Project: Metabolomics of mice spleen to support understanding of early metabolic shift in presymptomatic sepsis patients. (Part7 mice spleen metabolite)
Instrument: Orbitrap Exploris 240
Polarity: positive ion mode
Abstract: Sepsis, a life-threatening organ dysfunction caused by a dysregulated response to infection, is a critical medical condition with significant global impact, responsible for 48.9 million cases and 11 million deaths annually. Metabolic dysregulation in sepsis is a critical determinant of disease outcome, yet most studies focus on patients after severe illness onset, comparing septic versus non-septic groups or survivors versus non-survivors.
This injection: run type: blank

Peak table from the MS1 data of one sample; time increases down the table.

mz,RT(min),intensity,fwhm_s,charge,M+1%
184.144,13.42,5.3e4,5,-,-
121.955,13.42,5.1e4,6,-,-
297.242,13.44,8.0e4,15,-,-
518.813,13.44,7.8e4,36,-,-
467.301,13.44,7.1e4,9,-,-
135.117,13.44,6.2e4,5,-,-
471.796,13.45,8.0e4,30,-,-
587.868,13.45,6.7e4,11,-,-
647.558,13.45,6.6e4,7,-,-
320.920,13.45,6.0e4,13,-,-
246.243,13.45,5.9e4,7,-,-
206.988,13.45,5.8e4,4,-,-
311.294,13.45,5.7e4,10,-,-
135.102,13.46,6.8e4,5,-,-
431.777,13.46,6.3e4,5,-,-
241.180,13.46,5.9e4,5,-,-
554.411,13.46,5.3e4,6,-,-
452.395,13.47,2.1e5,11,1,29
408.368,13.47,1.4e5,13,-,-
97.101,13.47,8.0e4,67,-,-
361.222,13.47,7.1e4,15,-,-
237.185,13.47,7.0e4,11,-,-
347.125,13.47,7.0e4,7,-,-
528.768,13.47,6.5e4,35,-,-
114.055,13.47,6.0e4,15,-,-
129.048,13.47,5.4e4,3,-,-
760.463,13.48,1.5e5,8,-,-
369.384,13.48,7.9e4,18,-,-
187.133,13.48,6.9e4,17,-,-
220.935,13.48,6.3e4,15,-,-
229.143,13.48,5.7e4,12,-,-
402.358,13.48,5.0e4,7,-,-
193.970,13.49,7.9e4,43,-,-
313.178,13.49,6.7e4,19,-,-
691.350,13.49,6.3e4,7,-,-
192.008,13.49,6.1e4,14,-,-
148.097,13.49,6.0e4,15,-,-
319.284,13.49,5.4e4,5,-,-
85.101,13.50,6.5e4,26,-,-
397.272,13.50,5.7e4,7,-,-
308.280,13.50,5.6e4,11,-,-
111.055,13.50,5.3e4,7,-,-
278.246,13.50,5.2e4,5,-,-
142.123,13.50,4.8e4,4,-,-
303.289,13.51,1.6e5,11,-,-
568.442,13.51,1.4e5,8,-,-
570.458,13.51,6.5e4,15,-,-
193.159,13.51,6.4e4,14,-,-
127.075,13.51,6.4e4,13,-,-
330.009,13.51,5.7e4,7,-,-
481.890,13.51,4.9e4,3,-,-
269.174,13.51,4.9e4,7,-,-
89.964,13.52,7.4e4,8,-,-
365.303,13.52,6.9e4,54,-,-
282.204,13.52,6.1e4,14,-,-
556.442,13.52,5.9e4,11,-,-
579.361,13.53,7.5e4,12,-,-
279.232,13.53,6.2e4,3,-,-
369.240,13.53,5.5e4,8,-,-
311.295,13.53,5.4e4,6,-,-
614.483,13.53,4.9e4,5,-,-
521.829,13.54,8.3e4,8,-,-
142.086,13.54,5.9e4,6,-,-
245.051,13.54,4.6e4,4,-,-
427.391,13.56,1.7e5,8,1,32
187.096,13.56,8.2e4,28,-,-
287.269,13.56,7.2e4,19,-,-
601.375,13.56,6.8e4,5,-,-
196.126,13.56,5.9e4,19,-,-
155.047,13.56,5.7e4,9,-,-
256.300,13.56,5.4e4,5,-,-
343.296,13.57,7.1e4,42,-,-
103.075,13.57,7.1e4,76,-,-
187.133,13.57,6.9e4,26,-,-
336.311,13.57,5.1e4,9,-,-
139.075,13.58,7.3e4,15,-,-
350.326,13.58,6.0e4,9,-,-
702.214,13.59,1.2e5,12,-,-
326.147,13.59,7.1e4,14,-,-
309.241,13.59,4.9e4,6,-,-
489.315,13.60,6.4e4,8,-,-
315.253,13.60,6.0e4,14,-,-
313.310,13.60,5.3e4,5,-,-
467.301,13.60,5.2e4,6,-,-
524.416,13.61,1.2e5,16,-,-
521.773,13.61,9.0e4,107,-,-
73.969,13.61,6.8e4,12,-,-
348.311,13.61,6.5e4,5,-,-
448.350,13.61,5.5e4,13,-,-
88.022,13.62,8.6e4,11,-,-
703.215,13.62,6.9e4,10,-,-
177.956,13.62,6.7e4,48,-,-
106.086,13.62,6.0e4,5,-,-
394.352,13.62,6.0e4,5,-,-
384.838,13.62,5.8e4,9,-,-
483.816,13.62,5.7e4,9,-,-
209.190,13.63,8.6e4,59,-,-
716.552,13.63,7.3e4,6,-,-
135.117,13.63,6.9e4,29,-,-
143.070,13.63,6.8e4,49,-,-
215.127,13.63,6.3e4,12,-,-
691.351,13.63,5.3e4,7,-,-
70.073,13.64,7.9e4,84,-,-
193.122,13.64,7.6e4,28,-,-
213.185,13.64,7.2e4,35,-,-
347.125,13.64,7.2e4,30,-,-
237.148,13.64,6.2e4,9,-,-
658.589,13.64,5.9e4,24,-,-
246.243,13.64,5.1e4,4,-,-
518.812,13.65,7.3e4,8,-,-
158.962,13.65,6.9e4,10,-,-
129.048,13.65,5.5e4,19,-,-
297.242,13.65,5.1e4,4,-,-
246.178,13.67,8.1e4,18,-,-
253.143,13.67,8.0e4,124,-,-
237.185,13.67,6.4e4,5,-,-
246.862,13.68,9.2e4,276,-,-
380.301,13.68,5.7e4,12,-,-
587.868,13.69,8.3e4,32,-,-
168.102,13.69,8.0e4,16,-,-
285.206,13.69,6.7e4,7,-,-
207.159,13.69,5.9e4,3,-,-
157.084,13.69,5.6e4,10,-,-
684.296,13.69,4.6e4,9,-,-
480.390,13.70,8.9e4,14,-,-
287.269,13.70,6.4e4,7,-,-
230.890,13.70,6.2e4,11,-,-
337.932,13.70,6.2e4,13,-,-
672.526,13.71,1.2e5,7,-,-
225.185,13.71,6.3e4,25,-,-
106.086,13.71,6.3e4,4,-,-
282.204,13.71,5.7e4,6,-,-
180.102,13.71,5.6e4,5,-,-
163.112,13.71,4.9e4,5,-,-
88.087,13.71,4.8e4,5,-,-
172.170,13.72,7.9e4,41,-,-
88.039,13.72,6.7e4,11,-,-
760.463,13.72,6.6e4,19,-,-
320.920,13.73,7.5e4,12,-,-
268.227,13.73,6.3e4,13,-,-
481.890,13.73,6.0e4,14,-,-
241.068,13.73,5.8e4,3,-,-
142.086,13.73,5.0e4,4,-,-
270.279,13.74,8.9e4,32,-,-
367.376,13.74,8.4e4,24,-,-
156.102,13.74,5.5e4,3,-,-
700.262,13.74,4.9e4,7,-,-
361.222,13.75,6.4e4,3,-,-
278.246,13.75,5.7e4,12,-,-
257.247,13.76,6.6e4,7,-,-
154.123,13.76,6.5e4,27,-,-
556.442,13.76,6.1e4,4,-,-
343.296,13.76,5.5e4,7,-,-
315.134,13.78,7.4e4,46,-,-
469.329,13.78,7.4e4,52,-,-
601.374,13.78,5.9e4,9,-,-
365.303,13.78,5.8e4,9,-,-
610.184,13.78,5.1e4,3,-,-
281.211,13.78,5.1e4,3,-,-
256.300,13.78,4.9e4,6,-,-
366.373,13.79,2.5e5,38,-,-
628.499,13.79,1.7e5,8,1,37
631.392,13.79,7.7e4,11,-,-
181.987,13.79,6.6e4,10,-,-
380.337,13.79,6.2e4,5,-,-
379.282,13.79,5.5e4,5,-,-
446.801,13.79,5.0e4,5,-,-
132.102,13.79,4.9e4,3,-,-
521.829,13.80,8.8e4,22,-,-
207.159,13.80,8.3e4,3,-,-
113.096,13.80,7.2e4,13,-,-
88.022,13.80,6.1e4,7,-,-
127.075,13.81,6.9e4,18,-,-
447.283,13.81,6.4e4,8,-,-
331.889,13.81,6.2e4,64,-,-
647.559,13.81,5.2e4,4,-,-
340.394,13.82,1.4e5,18,-,-
89.964,13.82,7.5e4,11,-,-
658.589,13.82,6.8e4,8,-,-
431.777,13.82,6.6e4,11,-,-
206.988,13.82,6.5e4,13,-,-
565.855,13.83,8.6e4,68,-,-
103.075,13.83,7.4e4,10,-,-
388.355,13.83,7.2e4,13,-,-
265.253,13.83,6.8e4,5,-,-
190.988,13.83,6.6e4,29,-,-
614.484,13.83,5.2e4,15,-,-
464.431,13.84,7.2e4,14,-,-
119.086,13.84,6.3e4,33,-,-
568.442,13.84,6.0e4,3,-,-
361.222,13.84,5.6e4,10,-,-
193.159,13.84,5.4e4,4,-,-
584.473,13.85,2.2e5,8,1,33
241.180,13.85,6.3e4,3,-,-
150.112,13.85,6.3e4,16,-,-
230.183,13.86,7.4e4,36,-,-
570.458,13.87,8.1e4,59,-,-
348.311,13.87,6.7e4,12,-,-
551.345,13.87,6.4e4,9,-,-
653.407,13.87,5.8e4,9,-,-
637.468,13.87,5.6e4,9,-,-
195.101,13.87,5.3e4,13,-,-
522.754,13.87,5.3e4,4,-,-
168.102,13.88,6.2e4,7,-,-
285.206,13.88,6.0e4,5,-,-
532.711,13.88,5.8e4,6,-,-
202.144,13.88,5.3e4,13,-,-
540.447,13.90,2.6e5,8,1,33
272.258,13.90,8.3e4,32,-,-
573.358,13.90,6.7e4,9,-,-
393.297,13.90,6.3e4,8,-,-
152.969,13.90,5.9e4,21,-,-
135.102,13.91,6.2e4,5,-,-
180.102,13.91,5.7e4,8,-,-
489.315,13.91,5.3e4,7,-,-
309.240,13.91,5.2e4,5,-,-
744.454,13.91,5.0e4,5,-,-
684.203,13.92,6.4e4,33,-,-
157.085,13.92,6.2e4,11,-,-
471.796,13.92,6.1e4,5,-,-
297.242,13.92,5.8e4,13,-,-
207.138,13.92,4.9e4,7,-,-
308.295,13.93,9.4e4,6,-,-
543.842,13.93,9.4e4,33,-,-
257.247,13.93,7.3e4,16,-,-
694.496,13.94,8.1e4,19,-,-
121.954,13.94,6.1e4,8,-,-
313.178,13.94,6.1e4,14,-,-
114.066,13.94,5.9e4,12,-,-
328.011,13.94,5.7e4,11,-,-
496.421,13.95,2.9e5,8,1,31
579.361,13.95,8.7e4,14,-,-
218.211,13.95,6.8e4,5,-,-
612.468,13.95,6.5e4,7,-,-
701.411,13.96,1.3e5,18,-,-
394.352,13.96,8.4e4,20,-,-
103.075,13.96,8.1e4,30,-,-
237.185,13.96,7.7e4,34,-,-
279.232,13.96,6.5e4,24,-,-
245.051,13.96,5.8e4,4,-,-
143.107,13.96,5.4e4,6,-,-
133.961,13.96,4.8e4,5,-,-
237.148,13.96,4.7e4,7,-,-
402.358,13.97,7.3e4,20,-,-
103.050,13.97,7.0e4,26,-,-
359.352,13.97,6.6e4,9,-,-
716.437,13.97,6.4e4,20,-,-
612.375,13.97,5.7e4,4,-,-
125.107,13.97,4.8e4,5,-,-
135.969,13.98,5.2e4,7,-,-
220.934,13.98,4.8e4,6,-,-
315.253,13.99,6.8e4,11,-,-
177.956,13.99,6.5e4,3,-,-
518.812,13.99,5.5e4,5,-,-
440.268,13.99,5.1e4,5,-,-
650.307,14.01,1.1e5,43,-,-
127.112,14.01,7.4e4,16,-,-
326.147,14.01,7.0e4,14,-,-
129.048,14.01,6.7e4,9,-,-
532.711,14.01,6.1e4,15,-,-
246.178,14.01,5.9e4,8,-,-
529.332,14.01,5.9e4,5,-,-
549.416,14.01,5.5e4,7,-,-
187.096,14.02,7.4e4,7,-,-
380.337,14.02,7.1e4,11,-,-
595.873,14.02,6.4e4,5,-,-
614.484,14.02,6.0e4,5,-,-
633.280,14.03,6.4e4,20,-,-
288.290,14.03,5.3e4,5,-,-
285.206,14.03,5.3e4,4,-,-
202.144,14.03,5.3e4,7,-,-
452.395,14.04,2.5e5,9,1,34
365.303,14.04,7.6e4,10,-,-
148.097,14.04,7.4e4,6,-,-
608.386,14.04,6.9e4,8,-,-
253.946,14.04,6.1e4,14,-,-
670.233,14.05,2.5e5,44,-,-
320.316,14.05,8.9e4,7,-,-
533.340,14.05,7.5e4,11,-,-
193.970,14.05,6.9e4,36,-,-
181.987,14.05,5.7e4,16,-,-
303.289,14.06,2.5e5,8,-,-
420.405,14.06,7.9e4,16,-,-
230.890,14.06,7.5e4,5,-,-
244.227,14.06,7.0e4,30,-,-
350.326,14.06,6.8e4,22,-,-
700.259,14.06,6.7e4,6,-,-
649.303,14.07,3.4e5,47,-,-
183.174,14.07,7.6e4,68,-,-
155.047,14.07,6.8e4,9,-,-
299.162,14.07,6.5e4,6,-,-
481.890,14.07,6.4e4,7,-,-
408.368,14.08,2.4e5,6,-,-
431.777,14.08,8.2e4,6,-,-
568.442,14.08,8.0e4,6,-,-
528.768,14.08,6.9e4,5,-,-
192.008,14.08,6.5e4,12,-,-
609.881,14.08,6.4e4,7,-,-
153.127,14.09,7.5e4,49,-,-
279.232,14.09,6.6e4,8,-,-
320.920,14.09,6.6e4,3,-,-
647.559,14.09,6.4e4,8,-,-
177.956,14.09,6.1e4,10,-,-
518.369,14.10,1.0e5,8,-,-
135.102,14.10,7.3e4,41,-,-
347.316,14.12,1.3e5,8,-,-
391.342,14.12,1.0e5,5,-,-
148.977,14.12,7.2e4,5,-,-
180.102,14.12,7.2e4,10,-,-
230.183,14.12,7.0e4,4,-,-
804.490,14.12,6.2e4,17,-,-
364.342,14.13,1.8e5,7,-,-
557.348,14.13,9.5e4,56,-,-
422.804,14.13,4.7e4,7,-,-
632.277,14.14,2.5e5,45,-,-
548.452,14.14,1.9e5,24,-,-
297.279,14.14,1.8e5,9,-,-
215.126,14.14,6.6e4,32,-,-
308.280,14.14,6.5e4,5,-,-
653.407,14.14,5.8e4,5,-,-
336.311,14.14,5.8e4,14,-,-
448.350,14.14,5.6e4,5,-,-
125.107,14.14,4.8e4,6,-,-
524.416,14.15,8.4e4,7,-,-
190.988,14.15,8.3e4,9,-,-
470.812,14.15,8.3e4,122,-,-
197.117,14.15,7.9e4,14,-,-
150.112,14.15,6.7e4,28,-,-
85.101,14.15,6.4e4,31,-,-
595.372,14.16,9.0e4,18,-,-
187.133,14.16,7.6e4,14,-,-
347.126,14.16,6.2e4,10,-,-
446.801,14.17,7.3e4,5,-,-
220.935,14.17,6.6e4,9,-,-
218.211,14.17,6.3e4,7,-,-
104.071,14.17,5.8e4,9,-,-
318.264,14.17,5.7e4,3,-,-
213.160,14.18,7.0e4,11,-,-
196.126,14.18,6.8e4,6,-,-
691.351,14.18,6.7e4,7,-,-
326.147,14.18,6.5e4,6,-,-
701.410,14.18,6.0e4,7,-,-
73.969,14.18,5.6e4,5,-,-
422.311,14.19,6.5e4,9,-,-
313.310,14.19,5.6e4,16,-,-
106.086,14.19,5.5e4,7,-,-
760.463,14.20,6.5e4,20,-,-
185.154,14.20,6.3e4,14,-,-
142.086,14.20,5.2e4,5,-,-
229.199,14.20,5.2e4,7,-,-
511.327,14.21,8.0e4,8,-,-
131.070,14.21,7.7e4,36,-,-
119.085,14.21,7.3e4,3,-,-
200.165,14.21,6.3e4,19,-,-
143.107,14.21,6.0e4,5,-,-
207.174,14.21,6.0e4,5,-,-
184.144,14.21,5.2e4,4,-,-
517.778,14.22,9.4e4,99,-,-
671.236,14.22,8.8e4,31,-,-
163.075,14.22,8.2e4,155,-,-
471.796,14.22,8.1e4,26,-,-
503.799,14.22,6.8e4,22,-,-
623.387,14.22,6.4e4,12,-,-
193.159,14.24,7.3e4,9,-,-
154.123,14.24,6.5e4,8,-,-
608.385,14.24,5.8e4,4,-,-
528.767,14.24,5.7e4,11,-,-
502.840,14.24,5.5e4,7,-,-
554.410,14.25,8.9e4,26,-,-
543.842,14.25,7.3e4,7,-,-
168.102,14.26,7.6e4,32,-,-
518.812,14.26,7.5e4,22,-,-
641.303,14.26,5.8e4,4,-,-
195.101,14.26,5.7e4,5,-,-
352.160,14.26,5.5e4,6,-,-
434.852,14.27,8.1e4,22,-,-
143.070,14.27,7.2e4,7,-,-
184.133,14.28,7.2e4,30,-,-
67.054,14.28,7.2e4,14,-,-
467.301,14.28,7.0e4,7,-,-
153.127,14.28,7.0e4,11,-,-
446.802,14.28,6.0e4,15,-,-
246.178,14.29,7.7e4,41,-,-
144.102,14.29,7.1e4,16,-,-
213.185,14.29,7.0e4,3,-,-
609.881,14.29,6.8e4,10,-,-
633.281,14.29,6.6e4,10,-,-
121.954,14.29,6.1e4,9,-,-
587.868,14.30,7.7e4,14,-,-
394.352,14.30,7.7e4,32,-,-
521.829,14.30,6.6e4,5,-,-
141.001,14.30,6.6e4,5,-,-
513.416,14.31,6.2e4,12,-,-
287.269,14.32,9.0e4,65,-,-
549.507,14.32,8.5e4,82,-,-
549.455,14.32,7.9e4,20,-,-
89.964,14.32,7.4e4,24,-,-
503.799,14.32,7.4e4,9,-,-
591.496,14.32,7.2e4,10,-,-
496.421,14.32,6.8e4,8,-,-
